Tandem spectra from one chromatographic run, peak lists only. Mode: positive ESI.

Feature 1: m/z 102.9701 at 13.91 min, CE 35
56.9646 18
63.0586 7
80.8958 6
86.0598 100

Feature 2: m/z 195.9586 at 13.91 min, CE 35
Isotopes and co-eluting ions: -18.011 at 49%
65.7607 37
69.0700 37
69.4769 35
121.4148 32
126.7688 34
138.2603 35
140.5063 37
147.3412 48
147.3511 57
147.3602 100
147.3687 51
147.3797 49
158.6097 33
173.4599 86

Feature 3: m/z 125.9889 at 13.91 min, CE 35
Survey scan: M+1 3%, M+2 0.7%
56.9646 58
84.9594 100
102.9699 25
120.9805 8
125.9859 4

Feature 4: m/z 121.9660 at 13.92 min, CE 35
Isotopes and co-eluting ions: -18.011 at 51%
62.9288 100
93.0568 65
94.0649 67

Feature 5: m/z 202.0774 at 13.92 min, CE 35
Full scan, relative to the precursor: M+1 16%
53.9177 3
64.9030 3
89.8713 3
93.9928 3
102.0910 4
139.1491 3
150.8242 3
165.8969 3
176.1654 3
202.0772 100

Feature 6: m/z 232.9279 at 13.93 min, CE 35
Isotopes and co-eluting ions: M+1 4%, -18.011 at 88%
70.4379 14
76.7369 13
79.6397 14
80.8602 12
92.5772 14
103.1927 12
150.0040 14
173.4600 100

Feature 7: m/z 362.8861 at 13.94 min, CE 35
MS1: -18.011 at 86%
74.7439 16
78.6796 15
82.9013 17
115.1710 16
116.4537 14
119.5396 21
121.6181 20
130.7857 14
173.4560 100
173.4653 39
193.7230 17
270.5015 18

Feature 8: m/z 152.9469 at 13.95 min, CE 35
85.0324 38
102.0217 97
107.0005 100
130.0165 95

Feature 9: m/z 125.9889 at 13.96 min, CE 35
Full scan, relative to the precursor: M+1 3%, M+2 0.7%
56.9646 63
84.9594 100
102.9700 30
120.9805 13
125.9859 3

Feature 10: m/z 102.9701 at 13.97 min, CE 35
56.9645 15
76.0763 8
76.1036 9
86.0597 100

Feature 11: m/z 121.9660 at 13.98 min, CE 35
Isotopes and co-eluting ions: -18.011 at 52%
62.9288 92
80.0492 90
93.0569 100
94.0649 79
115.9675 42

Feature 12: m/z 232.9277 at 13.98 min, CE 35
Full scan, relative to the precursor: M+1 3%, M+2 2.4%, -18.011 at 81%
55.6569 22
57.1654 22
59.3820 25
69.7288 24
82.7995 26
121.7717 24
128.4607 23
140.4384 23
147.7256 23
173.4627 100
174.7854 23

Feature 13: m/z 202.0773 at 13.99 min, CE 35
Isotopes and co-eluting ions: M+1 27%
83.0763 3
89.9856 3
94.9507 4
97.9795 3
102.0909 5
197.7991 3
202.0772 100

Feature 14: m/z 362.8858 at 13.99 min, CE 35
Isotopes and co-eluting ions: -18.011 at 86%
65.6289 30
70.1330 31
102.5016 32
104.0998 29
107.6393 30
143.6329 34
161.1779 34
171.3182 32
173.4548 53
173.4637 100
183.6006 30
226.3457 36
357.5050 32

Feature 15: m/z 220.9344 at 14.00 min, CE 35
54.0069 23
57.9031 25
90.9762 100
110.0683 24
117.0697 38
131.0630 23
152.1806 23
167.8196 22
174.9387 28
178.8306 26

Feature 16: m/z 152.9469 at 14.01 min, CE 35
55.9964 36
70.8802 37
93.0939 35
102.0218 100
107.0004 76
123.9112 34
130.0163 84
141.9111 41
145.9321 36

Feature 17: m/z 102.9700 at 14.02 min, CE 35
50.8723 7
53.0223 8
56.9647 10
67.2847 8
75.2237 8
79.3080 8
83.2249 9
86.0597 100
95.2167 10

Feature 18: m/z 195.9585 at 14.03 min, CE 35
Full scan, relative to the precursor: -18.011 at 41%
60.0718 88
73.0930 89
145.0224 90
189.9461 100

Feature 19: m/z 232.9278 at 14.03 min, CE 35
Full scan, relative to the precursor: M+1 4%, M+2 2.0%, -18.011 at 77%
93.1098 96
134.9165 95
196.2520 86
199.0379 88
224.1005 100

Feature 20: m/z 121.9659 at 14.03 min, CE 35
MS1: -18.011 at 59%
55.9188 33
62.9288 100
80.0492 42
93.0570 67
94.0647 48

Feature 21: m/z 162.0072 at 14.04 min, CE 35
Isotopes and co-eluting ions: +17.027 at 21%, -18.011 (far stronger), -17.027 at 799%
52.4114 51
60.2392 45
71.2259 44
81.2937 44
138.9923 100
147.3358 50
147.3448 57
147.3545 77
147.3644 86
147.3744 51
147.3831 60

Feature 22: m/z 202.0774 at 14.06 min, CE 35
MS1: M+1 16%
73.1056 3
102.0911 5
132.8289 4
202.0773 100

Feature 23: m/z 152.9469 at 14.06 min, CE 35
53.9503 41
55.9202 36
57.9013 36
102.0216 80
107.0005 100
108.0176 33
130.0165 91

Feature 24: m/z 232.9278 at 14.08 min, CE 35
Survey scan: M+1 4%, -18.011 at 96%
55.9027 83
75.9996 95
164.1344 88
180.0580 100
201.2466 81

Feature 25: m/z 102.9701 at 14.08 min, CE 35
51.6623 6
56.9646 7
60.3394 7
76.5729 7
82.9314 6
86.0598 100
87.1423 7
89.3086 6
93.1801 8

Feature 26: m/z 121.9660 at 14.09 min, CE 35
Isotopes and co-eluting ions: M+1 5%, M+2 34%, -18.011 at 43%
52.0015 45
62.9288 87
80.0491 62
93.0570 100
94.0650 78
106.0916 44

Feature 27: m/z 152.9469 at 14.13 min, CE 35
53.0058 30
56.9334 28
78.9919 27
84.8996 27
95.9051 29
102.0216 60
107.0004 100
130.0166 91
142.9198 26

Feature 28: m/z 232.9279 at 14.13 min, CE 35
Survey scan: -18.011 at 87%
125.9679 88
142.0524 92
212.0227 90
228.0484 100

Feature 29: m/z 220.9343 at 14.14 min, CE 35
58.0650 27
90.9763 100
117.0695 28
124.0794 26
188.0067 30

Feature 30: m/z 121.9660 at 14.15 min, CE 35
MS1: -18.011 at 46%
62.9288 100
69.0130 36
93.0570 79
94.0647 58

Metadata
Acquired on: Obitrap ID-X Tribrid
Sample: method: HILIC, positive ESI, metabolomics; run type: blank
Study: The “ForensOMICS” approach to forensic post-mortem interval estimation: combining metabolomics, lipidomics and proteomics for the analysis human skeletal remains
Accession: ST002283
